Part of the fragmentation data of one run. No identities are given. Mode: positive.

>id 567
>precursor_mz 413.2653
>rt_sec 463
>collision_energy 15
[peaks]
103.887 = 25
136.830 = 31
145.105 = 34
146.843 = 27
172.103 = 28
187.077 = 31
190.111 = 29
261.110 = 26
273.703 = 45
302.832 = 30
339.887 = 32
376.142 = 26
398.720 = 27
413.262 = 100

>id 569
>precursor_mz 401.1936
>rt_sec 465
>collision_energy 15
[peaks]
138.091 = 90
171.121 = 39
203.144 = 51
214.059 = 55
214.222 = 49
243.069 = 75
257.197 = 100
269.227 = 57
280.216 = 43
281.089 = 59
316.849 = 73
323.225 = 45
339.840 = 47
386.795 = 61

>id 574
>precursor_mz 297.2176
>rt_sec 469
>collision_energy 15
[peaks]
120.997 = 38
131.073 = 48
145.033 = 42
157.102 = 100
160.092 = 38
173.090 = 48
198.877 = 58
206.029 = 58
210.102 = 40
214.047 = 88
236.153 = 42
238.122 = 56
259.174 = 38
279.208 = 40

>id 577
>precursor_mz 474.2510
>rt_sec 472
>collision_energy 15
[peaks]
108.002 = 11
142.133 = 12
160.058 = 12
165.870 = 13
190.215 = 16
193.076 = 11
213.148 = 11
281.144 = 14
282.064 = 14
311.707 = 12
323.762 = 12
366.339 = 13
434.339 = 11
474.249 = 100

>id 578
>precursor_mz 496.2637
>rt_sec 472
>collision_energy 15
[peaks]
153.948 = 71
162.942 = 76
189.091 = 65
221.916 = 56
257.716 = 48
321.270 = 91
359.204 = 46
389.853 = 46
457.910 = 88
460.303 = 74
464.061 = 45
480.925 = 50
481.694 = 63
496.268 = 100

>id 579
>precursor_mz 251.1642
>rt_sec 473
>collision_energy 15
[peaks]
113.889 = 93
142.073 = 93
196.058 = 66
210.121 = 83
236.985 = 59
237.262 = 100

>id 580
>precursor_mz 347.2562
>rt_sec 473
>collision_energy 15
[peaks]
132.906 = 39
146.071 = 68
150.018 = 80
228.131 = 41
228.140 = 48
229.198 = 51
242.026 = 66
256.123 = 100
267.128 = 41
283.698 = 39
296.983 = 61
305.103 = 61
308.098 = 100
309.159 = 39

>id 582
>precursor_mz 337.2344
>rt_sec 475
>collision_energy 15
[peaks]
111.042 = 17
125.878 = 20
128.030 = 19
134.867 = 18
172.111 = 20
201.149 = 34
221.867 = 17
254.845 = 21
273.078 = 18
276.012 = 17
277.793 = 23
306.014 = 20
313.275 = 18
337.235 = 100

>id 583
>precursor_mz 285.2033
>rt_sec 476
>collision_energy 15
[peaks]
100.859 = 8
112.988 = 10
118.076 = 14
128.062 = 9
129.069 = 10
144.080 = 12
149.071 = 11
150.038 = 13
171.088 = 8
191.132 = 12
205.014 = 12
214.092 = 9
270.272 = 32
285.204 = 100

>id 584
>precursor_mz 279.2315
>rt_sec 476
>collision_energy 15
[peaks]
125.045 = 19
134.099 = 100
135.102 = 29
141.071 = 20
156.891 = 33
162.029 = 32
173.054 = 38
201.044 = 99
210.143 = 20
223.109 = 17
246.069 = 17
256.962 = 19
271.286 = 20
273.246 = 34

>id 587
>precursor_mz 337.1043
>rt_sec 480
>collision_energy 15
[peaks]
112.064 = 22
133.138 = 17
139.006 = 31
152.100 = 18
246.012 = 22
251.741 = 17
256.015 = 15
267.931 = 20
282.894 = 24
283.211 = 16
287.097 = 16
299.179 = 15
312.823 = 15
337.104 = 100

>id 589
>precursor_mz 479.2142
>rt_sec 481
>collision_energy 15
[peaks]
104.086 = 43
173.079 = 61
187.146 = 66
195.093 = 48
211.024 = 46
241.194 = 45
288.020 = 43
315.098 = 100
347.090 = 55
349.189 = 48
353.058 = 46
375.180 = 43
381.083 = 41
444.933 = 45

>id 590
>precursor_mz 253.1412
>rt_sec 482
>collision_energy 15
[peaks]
107.911 = 71
111.042 = 92
115.057 = 52
130.078 = 79
131.060 = 100
132.045 = 68
134.106 = 50
146.848 = 68
148.909 = 54
154.049 = 82
157.860 = 54
183.049 = 82
199.096 = 82
227.167 = 57

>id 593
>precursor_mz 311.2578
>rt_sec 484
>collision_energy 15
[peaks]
119.086 = 76
121.081 = 61
159.083 = 85
180.015 = 46
181.099 = 98
186.012 = 41
189.025 = 50
212.131 = 41
213.748 = 48
214.122 = 100
230.053 = 41
270.290 = 48
287.724 = 41
300.283 = 78

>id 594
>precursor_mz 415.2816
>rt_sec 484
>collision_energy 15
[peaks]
131.084 = 68
143.089 = 73
148.120 = 90
201.161 = 51
229.090 = 80
241.074 = 78
258.850 = 66
289.171 = 63
290.178 = 61
294.135 = 68
299.011 = 68
303.068 = 78
396.425 = 71
415.279 = 100

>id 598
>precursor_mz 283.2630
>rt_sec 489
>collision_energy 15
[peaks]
136.831 = 37
154.008 = 49
170.092 = 43
171.096 = 39
176.998 = 35
183.213 = 39
191.096 = 84
196.092 = 37
196.138 = 37
209.876 = 51
251.008 = 35
256.174 = 100
267.073 = 65
275.992 = 41

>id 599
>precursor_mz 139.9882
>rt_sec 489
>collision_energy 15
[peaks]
112.023 = 100
135.285 = 62

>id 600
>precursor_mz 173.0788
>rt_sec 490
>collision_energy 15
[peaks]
105.045 = 100
130.069 = 37
134.068 = 44
145.152 = 44
157.094 = 39

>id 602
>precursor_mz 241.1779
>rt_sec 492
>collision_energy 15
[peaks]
106.010 = 69
139.017 = 53
143.968 = 47
145.902 = 100
153.047 = 48
156.932 = 86
171.081 = 58
171.179 = 48
177.219 = 45
184.138 = 95
198.918 = 73
216.862 = 100
217.223 = 47
231.932 = 48

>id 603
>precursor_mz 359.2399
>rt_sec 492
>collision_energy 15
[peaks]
139.075 = 7
212.057 = 7
215.096 = 8
230.070 = 6
243.046 = 10
263.012 = 7
265.885 = 6
280.851 = 6
305.142 = 8
310.327 = 8
349.216 = 9
351.385 = 12
359.235 = 53
359.243 = 100

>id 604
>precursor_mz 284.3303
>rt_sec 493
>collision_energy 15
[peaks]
107.000 = 12
119.089 = 23
121.102 = 10
122.067 = 12
143.075 = 10
144.082 = 12
152.001 = 15
168.096 = 12
177.045 = 10
181.100 = 16
212.121 = 18
239.128 = 12
264.998 = 11
284.331 = 100

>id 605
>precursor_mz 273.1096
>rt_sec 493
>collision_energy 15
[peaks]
120.042 = 92
142.980 = 92
150.912 = 51
157.099 = 45
162.088 = 59
174.860 = 41
185.095 = 51
203.131 = 97
218.127 = 100
221.883 = 38
227.182 = 54
228.102 = 76
245.076 = 54

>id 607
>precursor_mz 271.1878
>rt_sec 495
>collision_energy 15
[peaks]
119.086 = 54
124.060 = 56
142.124 = 56
151.959 = 68
153.870 = 54
175.070 = 100
181.818 = 50
203.133 = 54
208.017 = 60
222.251 = 76
226.231 = 60
235.886 = 51
242.816 = 54
244.218 = 59

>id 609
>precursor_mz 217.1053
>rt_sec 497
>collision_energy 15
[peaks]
105.029 = 55
109.074 = 100
115.053 = 32
133.929 = 73
147.093 = 55
161.131 = 52
171.022 = 70
176.003 = 34
177.055 = 62
200.892 = 54
202.075 = 27
203.072 = 32
203.144 = 48
217.105 = 32

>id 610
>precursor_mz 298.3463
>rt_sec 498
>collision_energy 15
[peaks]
119.079 = 57
141.068 = 37
174.859 = 31
174.901 = 53
191.087 = 29
199.102 = 75
226.114 = 100
253.141 = 29
261.187 = 37
271.164 = 47
298.349 = 29

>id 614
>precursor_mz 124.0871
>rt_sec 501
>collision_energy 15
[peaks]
123.948 = 100

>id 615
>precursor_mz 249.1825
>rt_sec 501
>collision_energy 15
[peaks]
107.084 = 40
117.058 = 76
117.070 = 66
130.053 = 46
135.014 = 46
136.009 = 100
145.043 = 46
149.908 = 44
154.078 = 71
171.121 = 37
179.078 = 46
210.114 = 54
211.147 = 56
222.088 = 46

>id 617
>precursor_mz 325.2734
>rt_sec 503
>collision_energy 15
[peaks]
100.129 = 48
123.151 = 46
162.886 = 43
196.117 = 41
214.822 = 46
220.156 = 100
253.851 = 51
268.811 = 43
279.862 = 53
285.187 = 44
297.155 = 45
300.862 = 58
301.337 = 58
311.082 = 43

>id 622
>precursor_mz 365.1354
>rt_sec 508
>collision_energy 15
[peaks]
161.912 = 68
183.898 = 74
188.107 = 57
254.802 = 60
257.944 = 61
270.296 = 67
280.332 = 90
285.137 = 62
300.780 = 58
305.217 = 71
315.092 = 58
327.315 = 100
337.804 = 60
351.340 = 83

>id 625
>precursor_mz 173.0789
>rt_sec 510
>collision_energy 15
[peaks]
103.056 = 42
132.080 = 30
132.085 = 22
144.082 = 100
155.863 = 29

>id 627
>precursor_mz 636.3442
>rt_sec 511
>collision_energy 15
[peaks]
221.027 = 4
276.822 = 6
277.257 = 6
322.675 = 6
339.880 = 4
397.757 = 5
430.246 = 4
433.960 = 3
439.438 = 4
478.704 = 4
589.629 = 4
590.908 = 4
631.854 = 4
636.346 = 100

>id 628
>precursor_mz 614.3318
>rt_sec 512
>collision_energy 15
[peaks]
164.922 = 3
200.952 = 3
256.831 = 3
326.836 = 5
398.035 = 7
425.113 = 4
465.403 = 3
466.364 = 3
494.129 = 3
577.873 = 3
579.992 = 3
581.575 = 4
594.353 = 7
614.333 = 100

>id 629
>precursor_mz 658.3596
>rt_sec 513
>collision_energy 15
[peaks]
184.888 = 63
191.026 = 49
245.078 = 47
246.875 = 52
363.370 = 51
442.883 = 58
464.842 = 61
508.723 = 63
582.273 = 61
611.333 = 90
624.882 = 63
639.047 = 92
650.930 = 87
658.361 = 100

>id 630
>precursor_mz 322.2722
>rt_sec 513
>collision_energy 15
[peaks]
112.961 = 67
119.059 = 48
186.845 = 43
186.883 = 48
196.959 = 38
202.077 = 75
234.047 = 52
243.126 = 43
243.783 = 50
252.945 = 40
263.161 = 48
304.857 = 100
306.076 = 58
307.187 = 43

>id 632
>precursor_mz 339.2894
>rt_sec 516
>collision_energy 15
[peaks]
105.037 = 100
107.085 = 43
111.092 = 36
169.079 = 46
208.121 = 33
234.269 = 34
240.797 = 41
264.218 = 45
279.245 = 42
299.035 = 42
303.283 = 37
310.774 = 37
315.821 = 59
321.281 = 50

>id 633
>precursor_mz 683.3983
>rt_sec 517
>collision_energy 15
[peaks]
186.934 = 3
510.253 = 10
514.014 = 3
521.950 = 3
523.895 = 4
560.767 = 3
595.811 = 3
608.205 = 4
639.366 = 7
654.341 = 5
655.019 = 4
661.199 = 3
664.408 = 4
683.398 = 100

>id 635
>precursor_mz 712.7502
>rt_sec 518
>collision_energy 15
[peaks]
121.066 = 33
248.051 = 35
339.012 = 35
384.015 = 32
509.127 = 42
578.342 = 41
580.850 = 35
601.647 = 38
615.551 = 37
654.728 = 49
668.725 = 52
669.061 = 43
705.949 = 46
712.752 = 100

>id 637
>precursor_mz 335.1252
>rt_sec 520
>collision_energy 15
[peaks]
152.979 = 5
173.073 = 7
175.195 = 5
191.207 = 5
198.151 = 5
211.024 = 6
237.765 = 5
246.121 = 5
263.278 = 5
279.150 = 5
296.704 = 5
327.069 = 7
329.001 = 7
335.124 = 100

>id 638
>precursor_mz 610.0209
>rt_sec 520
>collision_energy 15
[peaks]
257.136 = 1
335.122 = 1
397.217 = 1
485.264 = 1
537.292 = 1
561.020 = 1
565.998 = 1
566.322 = 3
566.338 = 3
579.261 = 1
586.659 = 1
591.735 = 1
602.065 = 2
610.022 = 100

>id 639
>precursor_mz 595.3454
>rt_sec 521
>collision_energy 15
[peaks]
120.990 = 1
383.695 = 1
390.964 = 1
457.126 = 1
549.155 = 1
551.292 = 1
551.316 = 2
551.657 = 2
564.640 = 1
566.671 = 1
567.335 = 1
573.015 = 1
573.309 = 1
595.346 = 100

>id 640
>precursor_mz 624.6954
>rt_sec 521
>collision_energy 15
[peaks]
154.970 = 4
226.948 = 6
227.090 = 5
336.122 = 4
515.276 = 7
540.819 = 8
551.654 = 5
567.333 = 5
580.680 = 9
581.339 = 7
581.675 = 5
601.332 = 10
621.521 = 6
624.698 = 100

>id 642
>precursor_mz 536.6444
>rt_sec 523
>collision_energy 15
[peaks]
130.089 = 2
151.906 = 1
172.028 = 2
238.772 = 2
240.123 = 2
369.823 = 1
387.088 = 1
391.194 = 2
433.892 = 2
492.590 = 2
492.951 = 1
494.283 = 1
498.072 = 2
536.644 = 100

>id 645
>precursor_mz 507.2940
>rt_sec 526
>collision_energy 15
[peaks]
109.102 = 3
234.882 = 4
249.082 = 4
317.186 = 6
359.055 = 4
360.793 = 4
371.157 = 6
433.263 = 4
434.946 = 5
449.740 = 6
468.290 = 11
491.233 = 6
497.325 = 5
507.295 = 100

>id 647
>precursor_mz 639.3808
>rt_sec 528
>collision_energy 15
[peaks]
169.083 = 1
247.144 = 1
381.707 = 1
463.252 = 1
507.270 = 1
547.056 = 1
566.138 = 1
575.021 = 1
595.334 = 1
596.831 = 1
604.749 = 1
615.924 = 1
636.594 = 1
639.381 = 100

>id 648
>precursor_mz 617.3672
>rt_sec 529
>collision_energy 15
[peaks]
315.171 = 1
317.152 = 1
342.745 = 1
361.176 = 1
397.205 = 1
419.225 = 1
435.219 = 1
463.247 = 1
507.273 = 1
515.518 = 1
554.304 = 1
566.667 = 1
585.648 = 1
617.368 = 100

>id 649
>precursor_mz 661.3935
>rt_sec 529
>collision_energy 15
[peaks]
184.888 = 3
230.918 = 2
246.231 = 2
271.152 = 2
355.036 = 2
393.256 = 2
447.057 = 2
522.334 = 2
529.295 = 2
595.853 = 2
628.705 = 2
632.499 = 3
659.334 = 2
661.393 = 100

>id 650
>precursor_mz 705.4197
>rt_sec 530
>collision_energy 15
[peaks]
248.206 = 2
251.109 = 1
473.969 = 2
485.269 = 3
501.196 = 2
514.807 = 2
516.658 = 2
587.156 = 2
603.018 = 2
624.260 = 2
631.596 = 2
639.386 = 2
702.346 = 2
705.419 = 100

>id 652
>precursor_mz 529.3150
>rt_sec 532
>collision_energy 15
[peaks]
117.135 = 2
124.896 = 2
144.188 = 2
243.118 = 1
339.733 = 2
375.198 = 3
402.161 = 2
410.828 = 2
459.029 = 2
464.560 = 2
499.864 = 2
507.276 = 2
507.517 = 2
529.316 = 100

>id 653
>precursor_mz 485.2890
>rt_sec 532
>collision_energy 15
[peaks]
171.065 = 2
183.099 = 1
213.841 = 1
257.890 = 1
271.152 = 4
343.223 = 2
351.157 = 1
358.751 = 2
374.121 = 1
412.459 = 1
422.784 = 1
435.222 = 2
479.246 = 2
485.290 = 100

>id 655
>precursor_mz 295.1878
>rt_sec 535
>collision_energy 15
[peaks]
160.091 = 100
169.945 = 77
179.964 = 54
187.077 = 92
199.151 = 62
222.912 = 77
229.864 = 88
254.155 = 69

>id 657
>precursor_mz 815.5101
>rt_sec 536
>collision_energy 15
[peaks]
136.990 = 1
144.069 = 1
197.990 = 1
444.751 = 1
445.905 = 1
491.193 = 1
531.086 = 1
654.467 = 1
693.056 = 1
714.923 = 1
730.405 = 1
782.449 = 1
812.381 = 1
815.511 = 100

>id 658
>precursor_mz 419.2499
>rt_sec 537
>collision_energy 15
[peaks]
146.982 = 41
225.242 = 34
229.162 = 34
235.080 = 31
258.035 = 42
279.769 = 30
309.940 = 58
324.298 = 35
361.122 = 33
369.398 = 34
386.802 = 65
403.153 = 30
411.353 = 45
419.248 = 100

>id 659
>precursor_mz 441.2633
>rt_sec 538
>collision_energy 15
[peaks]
109.079 = 28
183.102 = 29
189.017 = 35
214.065 = 23
219.840 = 28
222.906 = 30
251.970 = 35
259.118 = 25
289.167 = 45
301.096 = 25
308.884 = 45
388.244 = 50
420.064 = 24
441.266 = 100

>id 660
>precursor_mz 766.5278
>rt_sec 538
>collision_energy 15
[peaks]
167.036 = 28
184.890 = 28
301.833 = 54
402.784 = 28
412.838 = 33
500.788 = 43
655.012 = 33
682.897 = 38
684.431 = 36
708.244 = 29
732.889 = 42
732.913 = 33
749.497 = 30
766.528 = 100

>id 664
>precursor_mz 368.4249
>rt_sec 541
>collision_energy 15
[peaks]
118.065 = 2
121.064 = 2
121.069 = 2
184.891 = 2
205.038 = 1
206.029 = 2
214.010 = 1
266.999 = 1
283.268 = 1
339.347 = 3
349.666 = 2
358.967 = 1
365.194 = 1
368.424 = 100

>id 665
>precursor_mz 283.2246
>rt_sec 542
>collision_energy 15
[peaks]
134.098 = 64
135.097 = 59
145.064 = 49
159.080 = 86
168.081 = 95
184.891 = 100
185.135 = 46
187.891 = 51
202.139 = 51
211.136 = 54
242.162 = 100
245.154 = 49
262.839 = 51
283.228 = 59

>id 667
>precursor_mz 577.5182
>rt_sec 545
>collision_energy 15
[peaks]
109.100 = 10
130.118 = 13
230.784 = 14
241.189 = 15
265.253 = 14
267.959 = 12
278.078 = 11
331.717 = 10
392.054 = 13
437.415 = 10
479.382 = 10
481.833 = 10
559.489 = 10
577.517 = 100

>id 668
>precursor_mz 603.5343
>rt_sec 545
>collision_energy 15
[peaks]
135.117 = 10
149.136 = 19
177.165 = 13
233.155 = 8
265.256 = 7
339.198 = 9
361.859 = 11
400.954 = 8
403.238 = 8
427.709 = 8
477.232 = 16
495.527 = 10
589.730 = 8
603.532 = 100

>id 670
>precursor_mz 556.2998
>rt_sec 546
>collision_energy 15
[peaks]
158.966 = 27
169.913 = 24
199.134 = 29
215.126 = 17
215.991 = 18
283.264 = 16
338.144 = 16
344.824 = 15
347.219 = 20
360.076 = 16
476.886 = 22
482.659 = 24
482.704 = 17
556.302 = 100

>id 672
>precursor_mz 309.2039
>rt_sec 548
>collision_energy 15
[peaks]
143.112 = 45
172.185 = 40
173.124 = 40
187.792 = 41
194.842 = 50
229.851 = 44
242.838 = 100
247.111 = 56
247.829 = 69
270.175 = 45
281.353 = 48
281.844 = 48
284.972 = 38
298.973 = 59

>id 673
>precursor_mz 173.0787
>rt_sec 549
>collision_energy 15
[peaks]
103.848 = 50
117.073 = 44
130.065 = 56
133.077 = 58
138.967 = 85
144.079 = 56
145.082 = 53
145.090 = 100
147.071 = 65
148.090 = 74
158.081 = 65
173.081 = 82

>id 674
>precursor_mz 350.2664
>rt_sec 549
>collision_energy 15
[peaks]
104.050 = 40
143.088 = 58
169.074 = 44
170.014 = 100
170.980 = 56
171.120 = 44
191.133 = 87
229.158 = 44
234.077 = 38
308.140 = 62
309.204 = 38
310.129 = 42
313.215 = 98
340.174 = 64

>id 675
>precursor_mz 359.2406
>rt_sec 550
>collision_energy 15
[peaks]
133.024 = 3
144.003 = 3
159.116 = 3
190.161 = 4
190.975 = 4
243.132 = 4
257.190 = 4
268.298 = 3
271.870 = 4
279.151 = 3
287.827 = 5
300.886 = 4
316.176 = 4
359.241 = 100

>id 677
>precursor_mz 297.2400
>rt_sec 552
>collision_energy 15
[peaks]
117.057 = 26
125.986 = 19
144.935 = 16
145.889 = 14
152.840 = 15
192.853 = 16
192.864 = 23
194.106 = 27
216.781 = 17
235.948 = 16
248.992 = 23
278.878 = 16
287.781 = 18
297.239 = 100

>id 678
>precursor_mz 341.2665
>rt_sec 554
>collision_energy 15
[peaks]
134.092 = 4
202.164 = 9
213.118 = 4
252.128 = 7
267.100 = 8
281.188 = 5
285.146 = 5
287.185 = 6
310.383 = 4
341.266 = 100

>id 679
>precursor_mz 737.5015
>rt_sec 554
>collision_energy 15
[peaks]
129.165 = 57
157.966 = 51
184.884 = 100
324.871 = 60
349.172 = 91
386.882 = 66
421.869 = 57
451.076 = 57
474.831 = 66
474.936 = 54
645.264 = 86
660.049 = 74
719.486 = 60
737.504 = 91

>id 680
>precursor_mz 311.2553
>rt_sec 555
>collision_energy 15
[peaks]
141.069 = 13
169.087 = 13
177.009 = 17
184.893 = 18
187.076 = 30
213.108 = 33
253.137 = 21
254.143 = 30
311.253 = 100

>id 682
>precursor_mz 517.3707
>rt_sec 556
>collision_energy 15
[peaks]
125.896 = 2
297.054 = 2
321.704 = 2
332.394 = 3
332.975 = 2
390.845 = 3
404.088 = 2
407.156 = 2
454.206 = 2
458.440 = 2
471.897 = 2
492.509 = 2
501.855 = 2
517.370 = 100

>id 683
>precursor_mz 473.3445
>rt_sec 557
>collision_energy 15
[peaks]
184.893 = 1
245.180 = 1
453.972 = 1
473.344 = 100

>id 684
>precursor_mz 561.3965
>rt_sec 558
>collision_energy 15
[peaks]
174.060 = 28
247.013 = 27
273.014 = 36
281.294 = 62
292.922 = 29
337.786 = 32
408.047 = 30
464.016 = 33
477.134 = 35
507.349 = 39
514.591 = 33
521.910 = 49
542.656 = 42
561.400 = 100

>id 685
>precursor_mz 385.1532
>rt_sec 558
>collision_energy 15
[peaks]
132.866 = 74
311.307 = 100
320.251 = 76
338.687 = 61

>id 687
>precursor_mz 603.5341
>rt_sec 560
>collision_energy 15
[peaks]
114.903 = 16
156.905 = 9
175.114 = 11
175.864 = 7
390.442 = 8
410.841 = 7
476.469 = 7
479.878 = 7
513.217 = 7
517.105 = 7
564.405 = 7
579.524 = 12
603.528 = 100
603.540 = 37

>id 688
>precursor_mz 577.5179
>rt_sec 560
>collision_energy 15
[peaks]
121.103 = 6
265.253 = 14
272.829 = 6
273.887 = 6
291.105 = 9
312.012 = 6
358.769 = 7
362.268 = 10
364.815 = 8
474.731 = 12
507.282 = 9
507.989 = 10
509.226 = 10
577.518 = 100

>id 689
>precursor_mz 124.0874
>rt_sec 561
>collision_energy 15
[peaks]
112.053 = 32
122.379 = 38
124.084 = 100
124.089 = 75

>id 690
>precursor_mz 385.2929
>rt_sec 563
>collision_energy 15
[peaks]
157.069 = 8
184.890 = 27
188.143 = 7
190.097 = 11
219.093 = 7
233.112 = 18
240.143 = 9
251.121 = 12
296.207 = 7
297.284 = 7
314.185 = 9
329.205 = 11
350.410 = 7
385.290 = 100

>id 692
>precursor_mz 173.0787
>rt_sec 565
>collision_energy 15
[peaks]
109.852 = 99
114.006 = 95
121.845 = 56
125.167 = 51
141.937 = 70
144.080 = 53
146.100 = 65
149.986 = 99
153.834 = 87
154.831 = 61
160.088 = 53
160.872 = 51
166.993 = 70
173.076 = 100

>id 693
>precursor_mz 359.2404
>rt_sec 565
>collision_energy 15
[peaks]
209.900 = 5
232.810 = 4
254.078 = 6
269.884 = 7
271.154 = 4
276.931 = 4
288.852 = 9
288.900 = 6
299.093 = 6
315.134 = 4
334.817 = 7
334.939 = 5
336.235 = 4
359.239 = 100

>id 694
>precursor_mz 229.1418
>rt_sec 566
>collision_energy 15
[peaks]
102.036 = 94
132.068 = 56
133.080 = 74
142.084 = 49
148.088 = 71
150.068 = 97
187.121 = 76
189.115 = 72
190.115 = 56
192.097 = 59
196.077 = 100
203.104 = 47
203.128 = 65
212.237 = 67

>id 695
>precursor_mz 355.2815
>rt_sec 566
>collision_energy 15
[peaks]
103.076 = 12
119.085 = 4
224.915 = 4
286.031 = 4
293.714 = 5
294.960 = 9
315.236 = 3
336.177 = 5
355.282 = 100

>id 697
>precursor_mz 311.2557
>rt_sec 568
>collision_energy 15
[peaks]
131.080 = 6
156.017 = 6
162.041 = 5
172.111 = 7
198.013 = 6
211.200 = 7
214.126 = 8
248.110 = 6
263.903 = 6
271.020 = 7
273.145 = 6
284.070 = 6
292.846 = 10
311.255 = 100

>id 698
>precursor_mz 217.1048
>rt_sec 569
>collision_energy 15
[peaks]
117.057 = 100
119.966 = 24
128.065 = 32
134.937 = 36
148.113 = 29
158.172 = 51
161.096 = 41
170.071 = 36
174.127 = 28
175.097 = 29
189.119 = 29
202.088 = 57
205.989 = 52
217.108 = 59

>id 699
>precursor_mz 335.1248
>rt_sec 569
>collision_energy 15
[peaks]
122.107 = 100
148.112 = 41
166.893 = 46
171.097 = 56
184.889 = 78
209.997 = 46
227.014 = 51
243.268 = 39
256.178 = 39
269.078 = 46
285.924 = 78
290.132 = 63
293.135 = 83
297.062 = 71

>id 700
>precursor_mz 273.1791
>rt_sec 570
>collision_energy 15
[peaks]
106.047 = 64
108.068 = 47
109.075 = 49
130.115 = 34
149.109 = 43
173.059 = 68
173.094 = 98
175.114 = 100
175.128 = 40
180.083 = 96
184.120 = 53
196.110 = 29
196.116 = 84

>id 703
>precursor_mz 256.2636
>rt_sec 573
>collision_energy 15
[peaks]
120.918 = 44
130.066 = 45
157.071 = 61
159.082 = 50
195.242 = 95
197.131 = 50
198.051 = 53
201.113 = 100
201.984 = 50
211.092 = 47
215.157 = 87
242.152 = 76
252.900 = 58
256.264 = 42

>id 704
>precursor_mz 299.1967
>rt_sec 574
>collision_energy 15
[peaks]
117.068 = 38
117.094 = 92
135.007 = 69
189.090 = 36
193.179 = 54
199.121 = 72
214.068 = 100
216.958 = 51
243.187 = 51
247.071 = 44
255.158 = 49
260.096 = 90
264.863 = 41

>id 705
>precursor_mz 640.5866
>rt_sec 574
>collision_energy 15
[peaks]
255.235 = 23
283.264 = 86
283.273 = 20
284.271 = 45
311.290 = 20
476.890 = 25
492.534 = 32
497.215 = 19
526.807 = 34
577.800 = 45
605.393 = 32
611.395 = 29
612.306 = 41
640.581 = 100

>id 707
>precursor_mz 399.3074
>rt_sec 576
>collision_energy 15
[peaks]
105.070 = 5
125.894 = 3
145.856 = 3
167.975 = 3
239.953 = 3
279.201 = 5
318.112 = 5
329.792 = 4
330.788 = 3
335.036 = 3
368.759 = 5
369.308 = 4
389.389 = 3
399.307 = 100

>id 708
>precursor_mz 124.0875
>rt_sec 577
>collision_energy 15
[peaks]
111.366 = 21
124.087 = 100

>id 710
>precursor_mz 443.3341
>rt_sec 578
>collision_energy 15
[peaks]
273.161 = 9
281.116 = 19
325.208 = 12
339.145 = 13
346.773 = 9
384.272 = 8
402.219 = 16
405.036 = 8
439.775 = 13
443.332 = 100

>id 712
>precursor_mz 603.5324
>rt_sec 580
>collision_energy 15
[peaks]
131.843 = 16
135.119 = 18
167.146 = 19
172.792 = 16
206.202 = 17
238.186 = 19
238.267 = 15
269.209 = 18
279.314 = 22
429.515 = 17
492.877 = 15
562.444 = 22
582.928 = 17
603.534 = 100

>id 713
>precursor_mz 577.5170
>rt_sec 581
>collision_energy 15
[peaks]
122.106 = 12
149.138 = 21
169.162 = 34
224.034 = 10
267.276 = 10
405.219 = 9
409.126 = 11
411.275 = 10
419.280 = 9
420.289 = 19
434.289 = 9
531.237 = 10
572.354 = 12
577.516 = 100

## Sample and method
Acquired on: Waters SYNAPT G2-S
